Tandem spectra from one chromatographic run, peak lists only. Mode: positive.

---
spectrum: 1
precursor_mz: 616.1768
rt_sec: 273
mz: [616.1768, 557.1633, 558.1667, 614.1793, 559.1682, 555.1689, 498.1487]
y: [100, 37, 15, 7, 3, 3, 3]

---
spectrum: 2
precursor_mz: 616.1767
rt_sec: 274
mz: [616.1771, 557.1635, 558.1666, 614.1802, 559.1686, 498.1498, 555.1677]
y: [100, 40, 16, 7, 3, 3, 2]

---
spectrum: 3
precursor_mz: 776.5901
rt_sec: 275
mz: [401.3379, 383.3271, 115.0869, 398.2415, 402.3408, 365.3166, 384.3258, 399.2445, 366.3184]
y: [100, 40, 39, 27, 26, 17, 12, 8, 5]

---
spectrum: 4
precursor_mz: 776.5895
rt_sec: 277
mz: [401.3379, 398.2416, 115.0867, 383.3272, 402.3412, 365.3167, 399.2447, 384.3250, 366.3175, 376.2605, 133.0972]
y: [100, 53, 42, 39, 25, 18, 16, 12, 5, 4, 4]

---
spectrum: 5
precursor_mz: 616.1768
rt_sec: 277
mz: [616.1771, 557.1633, 558.1666, 614.1776, 555.1684, 498.1505, 559.1671, 572.1495]
y: [100, 38, 14, 8, 3, 3, 3, 2]

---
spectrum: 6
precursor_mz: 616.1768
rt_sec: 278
mz: [616.1768, 557.1627, 558.1660, 614.1769, 572.1500, 555.1662, 498.1494, 559.1680]
y: [100, 38, 14, 7, 3, 3, 2, 2]

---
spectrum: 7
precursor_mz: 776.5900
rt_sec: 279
mz: [398.2413, 401.3379, 399.2455, 115.0866, 383.3269, 402.3417, 365.3176, 384.3253]
y: [100, 65, 31, 23, 21, 16, 9, 7]

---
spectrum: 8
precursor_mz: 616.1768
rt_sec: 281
mz: [616.1779, 557.1640, 558.1658, 614.1757, 572.1501, 559.1683, 555.1668, 573.1519, 498.1483]
y: [100, 42, 14, 8, 6, 3, 3, 3, 2]

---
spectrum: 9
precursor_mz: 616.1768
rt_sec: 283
mz: [616.1774, 557.1632, 558.1653, 614.1740, 572.1512, 555.1696, 573.1570, 559.1679, 498.1518]
y: [100, 37, 17, 8, 7, 3, 2, 2, 2]

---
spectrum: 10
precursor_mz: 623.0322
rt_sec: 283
mz: [623.0328, 540.0062, 477.9882, 558.0176, 393.9693, 475.9932, 455.9872, 415.9725, 413.9770, 331.9537, 541.0080, 351.9595, 287.9498, 329.9588, 289.9436, 353.9549, 457.9846]
y: [100, 73, 28, 26, 18, 17, 16, 11, 11, 9, 7, 6, 5, 4, 4, 4, 3]

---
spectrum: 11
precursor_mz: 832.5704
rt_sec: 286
mz: [299.2581, 440.2776, 422.2672, 300.2614, 441.2822, 379.2248, 268.2637, 423.2722]
y: [100, 84, 27, 21, 19, 9, 7, 6]

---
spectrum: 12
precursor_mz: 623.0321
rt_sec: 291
mz: [623.0318, 540.0056, 477.9892, 558.0151, 475.9930, 455.9888, 393.9703, 415.9713, 413.9794, 541.0073, 351.9594, 331.9554, 289.9434, 457.9831, 291.9363, 559.0164, 287.9474, 373.9649]
y: [100, 85, 34, 28, 18, 17, 17, 13, 11, 10, 8, 8, 5, 5, 4, 4, 4, 4]

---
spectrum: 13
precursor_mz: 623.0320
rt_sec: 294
mz: [623.0321, 540.0057, 477.9883, 558.0158, 393.9704, 475.9926, 455.9875, 415.9715, 413.9745, 541.0107, 331.9532, 289.9437, 395.9661, 291.9403, 353.9547, 457.9820, 351.9585, 269.9354]
y: [100, 84, 31, 29, 17, 16, 16, 10, 9, 9, 8, 6, 5, 5, 5, 4, 4, 4]

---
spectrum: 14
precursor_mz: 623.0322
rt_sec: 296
mz: [623.0320, 540.0064, 477.9896, 558.0167, 475.9922, 393.9690, 455.9879, 415.9708, 413.9753, 541.0109, 331.9543, 289.9442, 351.9600, 395.9659, 457.9811, 478.9901, 602.0232, 287.9456, 353.9557]
y: [100, 90, 33, 26, 24, 18, 16, 12, 12, 8, 8, 7, 6, 4, 4, 4, 4, 4, 4]

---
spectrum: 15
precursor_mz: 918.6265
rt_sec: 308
mz: [440.3137, 397.2711, 441.3178, 339.2888, 480.3091, 422.3022, 299.2946, 462.2986, 398.2744, 482.3579, 340.2902, 423.3057]
y: [100, 47, 22, 19, 16, 15, 10, 7, 7, 7, 6, 4]

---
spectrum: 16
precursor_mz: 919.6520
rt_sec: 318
mz: [466.3297, 454.3297, 423.2875, 411.2883, 467.3326, 455.3315, 436.3194, 448.3197, 412.2898, 173.0215, 424.2911, 313.3103, 142.0264]
y: [100, 86, 39, 37, 24, 22, 18, 16, 12, 12, 10, 7, 5]

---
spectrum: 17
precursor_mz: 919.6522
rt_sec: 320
mz: [454.3290, 466.3297, 423.2867, 411.2893, 455.3328, 436.3188, 467.3327, 448.3190, 313.3117, 412.2939, 173.0198, 424.2927, 142.0262, 155.0112, 476.3103]
y: [100, 96, 46, 40, 27, 24, 24, 18, 10, 10, 9, 7, 7, 5, 4]

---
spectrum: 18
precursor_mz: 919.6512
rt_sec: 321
mz: [466.3282, 454.3303, 411.2860, 423.2897, 455.3333, 467.3318, 412.2898, 448.3189, 173.0217, 341.3092, 436.3217, 313.3110, 449.3220, 424.2914, 155.0109, 468.3116, 327.2899, 476.3178, 394.2799, 307.3089, 917.4508, 124.0156]
y: [100, 77, 50, 38, 22, 21, 17, 15, 15, 14, 13, 10, 7, 7, 7, 6, 6, 6, 6, 5, 5, 5]

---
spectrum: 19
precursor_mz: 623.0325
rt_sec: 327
mz: [623.0313, 540.0046, 477.9901, 558.0159, 475.9944, 393.9702, 413.9774, 415.9743, 455.9900, 541.0093, 331.9538, 351.9591, 457.9828, 289.9436, 291.9363, 290.9281]
y: [100, 80, 33, 30, 20, 19, 12, 12, 11, 8, 8, 8, 6, 4, 4, 4]

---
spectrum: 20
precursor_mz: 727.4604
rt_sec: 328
mz: [727.4603, 589.5225]
y: [100, 1]

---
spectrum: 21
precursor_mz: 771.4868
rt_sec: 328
mz: [771.4865, 546.3602, 184.0715, 524.3705, 547.3490, 104.1090, 487.2792, 341.3045, 133.0855, 488.2804]
y: [100, 2, 2, 2, 1, 1, 1, 1, 1, 1]

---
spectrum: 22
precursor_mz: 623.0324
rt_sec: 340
mz: [623.0323, 540.0056, 477.9902, 558.0172, 393.9711, 455.9868, 475.9927, 413.9761, 541.0095, 351.9602, 415.9734, 331.9550, 289.9451, 283.0210, 329.9577, 620.4443, 291.9392, 457.9792, 341.3056, 125.9912, 287.9475]
y: [100, 83, 28, 25, 18, 17, 15, 11, 10, 9, 9, 8, 6, 5, 5, 5, 5, 5, 4, 4, 4]

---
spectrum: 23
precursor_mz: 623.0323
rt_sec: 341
mz: [623.0325, 540.0052, 477.9888, 558.0169, 475.9924, 393.9719, 455.9881, 415.9720, 413.9753, 541.0109, 331.9541, 351.9572, 289.9454, 457.9867, 395.9659]
y: [100, 87, 30, 28, 18, 13, 13, 10, 10, 9, 7, 6, 4, 4, 4]

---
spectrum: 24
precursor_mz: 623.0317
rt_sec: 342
mz: [623.0312, 540.0062, 477.9895, 558.0175, 475.9937, 393.9697, 455.9856, 413.9777, 541.0087, 415.9715, 331.9534, 351.9604, 457.9850, 287.9481, 289.9420, 291.9376]
y: [100, 79, 30, 27, 19, 15, 14, 11, 10, 10, 7, 6, 5, 5, 4, 4]

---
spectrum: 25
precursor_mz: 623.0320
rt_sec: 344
mz: [623.0331, 540.0052, 477.9889, 558.0160, 393.9699, 475.9934, 455.9860, 413.9760, 415.9737, 331.9538, 351.9601, 541.0103, 559.0205, 457.9836, 287.9473, 289.9431, 478.9903, 333.9510, 353.9567, 373.9672, 329.9573]
y: [100, 85, 34, 29, 21, 18, 16, 13, 13, 10, 8, 8, 6, 6, 4, 4, 4, 4, 4, 4, 4]

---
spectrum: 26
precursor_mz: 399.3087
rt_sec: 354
mz: [399.3088, 135.1169, 86.0969, 95.0840, 267.1198]
y: [100, 1, 1, 1, 1]

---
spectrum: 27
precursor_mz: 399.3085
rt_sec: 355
mz: [399.3098, 70.0672]
y: [100, 2]

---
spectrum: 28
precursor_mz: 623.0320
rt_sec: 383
mz: [623.0320, 540.0055, 477.9892, 558.0160, 393.9701, 475.9928, 455.9865, 415.9719, 413.9764, 541.0082, 331.9547, 284.2949, 351.9585, 457.9835, 289.9425, 478.9886, 373.9641, 329.9581]
y: [100, 81, 32, 30, 19, 17, 15, 12, 12, 11, 10, 9, 7, 5, 4, 4, 4, 3]

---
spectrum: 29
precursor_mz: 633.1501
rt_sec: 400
mz: [633.1500, 137.0686, 357.0674, 519.4402, 285.0108, 223.0659, 301.0576, 355.0717, 356.0715, 616.4936, 391.2982, 299.0624, 224.0645, 615.5072, 287.0102, 300.0633, 225.0612, 225.0449, 520.4413, 358.0682, 227.0410, 361.0233]
y: [100, 78, 21, 18, 15, 15, 15, 13, 12, 11, 11, 11, 10, 9, 9, 9, 9, 8, 7, 7, 6, 6]

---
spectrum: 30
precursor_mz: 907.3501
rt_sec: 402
mz: [907.3499, 515.1921, 886.3788, 887.3757]
y: [100, 1, 1, 1]

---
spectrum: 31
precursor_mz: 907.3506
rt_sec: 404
mz: [907.3497, 515.1947, 887.3705]
y: [100, 1, 1]

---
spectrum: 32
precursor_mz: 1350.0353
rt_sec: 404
mz: [907.3527, 908.3549, 909.3545]
y: [100, 63, 18]

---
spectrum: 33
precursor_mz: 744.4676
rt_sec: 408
mz: [744.4663, 603.5374, 195.0033, 604.5366, 688.4012, 549.4858, 265.2533, 605.5458, 339.2886, 689.4120, 575.5037, 164.0081, 690.4224, 308.2952, 571.4654, 196.0088, 614.3253, 629.5185]
y: [100, 24, 21, 10, 7, 3, 3, 3, 2, 2, 1, 1, 1, 1, 1, 1, 1, 1]

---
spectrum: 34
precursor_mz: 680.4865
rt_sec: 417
mz: [341.2687, 342.2726, 539.4690, 299.2599, 540.4669, 677.4655]
y: [100, 24, 13, 7, 6, 5]

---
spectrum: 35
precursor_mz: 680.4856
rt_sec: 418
mz: [341.2686, 342.2727, 539.4655, 677.4613, 299.2584, 540.4685, 678.4635, 327.2522]
y: [100, 19, 15, 8, 7, 5, 5, 4]

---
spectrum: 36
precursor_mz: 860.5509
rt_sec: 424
mz: [860.5488, 858.5364, 264.2677]
y: [100, 56, 3]

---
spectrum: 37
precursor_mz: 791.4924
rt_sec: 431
mz: [791.4917, 735.4297, 736.4352, 737.4327, 679.3654]
y: [100, 5, 2, 1, 1]

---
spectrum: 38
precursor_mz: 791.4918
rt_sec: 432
mz: [791.4919, 735.4316, 736.4367, 198.9737, 625.5477, 661.3496]
y: [100, 4, 2, 1, 1, 1]

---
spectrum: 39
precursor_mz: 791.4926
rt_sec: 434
mz: [791.4913, 735.4322, 736.4288, 625.5481, 647.5349, 661.3430, 662.3691, 679.3647, 198.9752]
y: [100, 6, 2, 1, 1, 1, 1, 1, 1]

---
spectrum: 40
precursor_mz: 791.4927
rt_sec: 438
mz: [791.4926, 735.4317, 647.5320, 625.5480, 198.9750, 115.0865, 633.5245, 383.3319, 627.5600]
y: [100, 6, 5, 4, 3, 3, 2, 2, 2]

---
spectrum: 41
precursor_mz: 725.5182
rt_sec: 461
mz: [725.5179, 563.5020, 164.0089, 585.4847, 313.1797, 553.3860, 564.5146, 550.4867, 685.4323, 722.4878, 686.4527, 723.4834, 687.4456]
y: [100, 13, 11, 10, 8, 7, 6, 5, 5, 4, 4, 4, 4]

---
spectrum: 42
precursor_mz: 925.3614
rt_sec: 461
mz: [925.3613, 533.2105, 922.0292, 595.1534, 712.5012]
y: [100, 5, 4, 3, 3]

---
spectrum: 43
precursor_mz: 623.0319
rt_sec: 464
mz: [623.0325, 115.0866, 540.0060, 383.3266, 365.3163, 477.9887, 558.0135, 366.3032, 116.0717, 401.3392, 455.9892, 357.3124, 475.9976, 331.9526, 384.3281, 347.3044, 393.9677, 541.0110, 413.9777, 415.9720, 351.9616, 251.2361]
y: [100, 95, 82, 55, 47, 32, 32, 21, 18, 16, 16, 16, 13, 12, 11, 11, 10, 10, 9, 9, 7, 7]

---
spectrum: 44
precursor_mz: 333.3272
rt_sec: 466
mz: [333.3259, 123.0919, 107.9686, 149.1084, 331.2060, 124.0940, 319.3064]
y: [100, 32, 5, 4, 4, 4, 3]

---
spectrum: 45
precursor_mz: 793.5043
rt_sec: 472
mz: [725.5167, 726.5226, 791.4875, 483.2943, 793.4931, 727.5338, 198.9738, 484.2928, 523.2902, 216.9845, 633.5143]
y: [100, 50, 20, 19, 16, 12, 9, 8, 6, 5, 5]

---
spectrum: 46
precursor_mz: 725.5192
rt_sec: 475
mz: [725.5187, 483.2954, 685.4370, 484.2987, 164.0090, 563.5015, 95.0845, 197.0827, 550.4869, 686.4443, 120.9678, 125.1335, 723.5013]
y: [100, 15, 7, 6, 4, 3, 3, 2, 2, 2, 2, 2, 2]

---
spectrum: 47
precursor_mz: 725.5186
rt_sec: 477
mz: [725.5178, 483.2899, 585.4913, 685.4323, 164.0086, 484.2971, 686.4364, 197.0827, 563.4973, 461.3046, 670.5247, 669.5151, 123.1177, 550.4963]
y: [100, 23, 8, 7, 7, 7, 5, 5, 4, 4, 4, 3, 3, 3]

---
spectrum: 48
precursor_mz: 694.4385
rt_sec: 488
mz: [694.4404, 167.9798, 387.1911, 273.1807, 341.2682, 401.2075, 466.2290, 651.3904, 124.9381, 452.2194, 185.9896, 361.2773, 409.1748, 692.5471]
y: [100, 17, 13, 10, 10, 7, 7, 6, 6, 6, 5, 4, 4, 4]

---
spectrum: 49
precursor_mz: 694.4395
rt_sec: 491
mz: [694.4400, 167.9804, 185.9911, 466.2300, 401.2079, 383.3349, 273.1812, 651.3870, 692.7985, 387.1920, 652.3924]
y: [100, 12, 10, 9, 8, 6, 5, 5, 4, 4, 4]

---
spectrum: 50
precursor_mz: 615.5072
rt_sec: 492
mz: [615.5052, 373.2836, 374.2903, 115.0885, 612.5447, 373.2417, 370.3074, 387.3013, 352.3024, 613.5289, 351.2999, 116.0864]
y: [100, 45, 6, 5, 5, 4, 4, 4, 4, 3, 3, 3]

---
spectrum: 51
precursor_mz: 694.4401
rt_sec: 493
mz: [694.4380, 401.2070, 383.3316, 167.9792, 466.2248, 651.4015, 273.1791, 387.1953, 452.2134, 185.9914, 453.2134, 142.9453, 423.1872, 467.2379, 409.1722, 124.9388, 384.3382]
y: [100, 16, 10, 10, 8, 7, 6, 6, 6, 5, 4, 3, 3, 3, 3, 3, 3]

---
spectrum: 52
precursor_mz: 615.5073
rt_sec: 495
mz: [615.5079, 373.2835, 374.2854, 115.0874, 387.2940]
y: [100, 39, 8, 4, 2]

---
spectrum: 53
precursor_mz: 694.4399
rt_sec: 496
mz: [694.4393, 167.9791, 466.2333, 452.2165, 651.3914, 273.1775, 401.2062, 387.1981, 185.9893, 423.1875, 287.1961, 655.4977, 124.9369, 341.2683, 652.3960, 142.9466]
y: [100, 12, 9, 9, 8, 7, 7, 6, 4, 3, 3, 3, 2, 2, 2, 2]

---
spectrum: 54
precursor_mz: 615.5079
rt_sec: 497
mz: [615.5070, 373.2829, 374.2860, 115.0872, 387.3003, 613.5216, 352.2936, 133.0966]
y: [100, 36, 8, 6, 6, 2, 2, 2]

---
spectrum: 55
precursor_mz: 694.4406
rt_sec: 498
mz: [694.4412, 401.2080, 167.9786, 452.2166, 387.1915, 466.2267, 185.9911, 651.3984, 287.1962, 467.2363, 409.1737, 273.1874, 423.1962, 553.4575, 652.4011]
y: [100, 12, 10, 9, 6, 6, 6, 4, 4, 3, 3, 3, 2, 2, 2]

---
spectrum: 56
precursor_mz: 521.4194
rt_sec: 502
mz: [521.4178, 264.2648, 353.2229, 518.3719]
y: [100, 5, 4, 3]

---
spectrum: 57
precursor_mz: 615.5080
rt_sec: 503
mz: [615.5068, 373.2826, 374.2879, 115.0864, 387.2974, 359.2658, 352.2990, 612.5393, 613.5542, 369.3102, 351.3043, 388.3004, 353.2914]
y: [100, 32, 11, 10, 7, 7, 5, 5, 4, 4, 3, 3, 3]

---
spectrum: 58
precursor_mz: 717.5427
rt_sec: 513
mz: [717.5442, 335.2176, 715.5251, 655.5037, 656.5034, 577.5206, 336.2228, 195.0014]
y: [100, 24, 11, 5, 3, 3, 3, 3]

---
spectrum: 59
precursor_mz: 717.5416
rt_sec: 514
mz: [717.5432, 335.2176, 715.5275, 655.4989, 333.2010, 336.2201, 656.4951]
y: [100, 18, 16, 7, 5, 4, 4]

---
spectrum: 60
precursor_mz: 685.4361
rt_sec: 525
mz: [685.4363, 683.5269]
y: [100, 1]

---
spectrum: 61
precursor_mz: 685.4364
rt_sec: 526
mz: [685.4362, 683.5223]
y: [100, 1]

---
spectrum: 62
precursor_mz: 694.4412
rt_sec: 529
mz: [694.4406, 387.1871, 466.2324, 401.2091, 167.9817, 185.9936, 124.9378, 287.1945, 651.3964, 273.1849, 563.4624, 402.2128]
y: [100, 13, 13, 10, 9, 9, 5, 5, 5, 5, 4, 4]

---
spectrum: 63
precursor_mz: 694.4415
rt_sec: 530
mz: [694.4412, 401.2061, 167.9794, 466.2293, 301.2127, 287.1959, 387.1885, 273.1811, 452.2203, 541.4150, 651.3883, 423.1909, 691.5049, 185.9886]
y: [100, 14, 14, 13, 7, 7, 6, 5, 5, 5, 4, 4, 4, 3]

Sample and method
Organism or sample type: Escherichia coli
Acquired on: impact HD
Study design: An Akkermansia muciniphila biosynthetic gene cluster cloned in a vector (pCap05) was expressed in E. coli BL21. Extracts of BL21 cultures carrying the vector are compared with other cultures, the native Akkermansia, and media blanks to find the cluster's products.
Sample: strain: BL21; extract: methanol-water (4:1)
Title: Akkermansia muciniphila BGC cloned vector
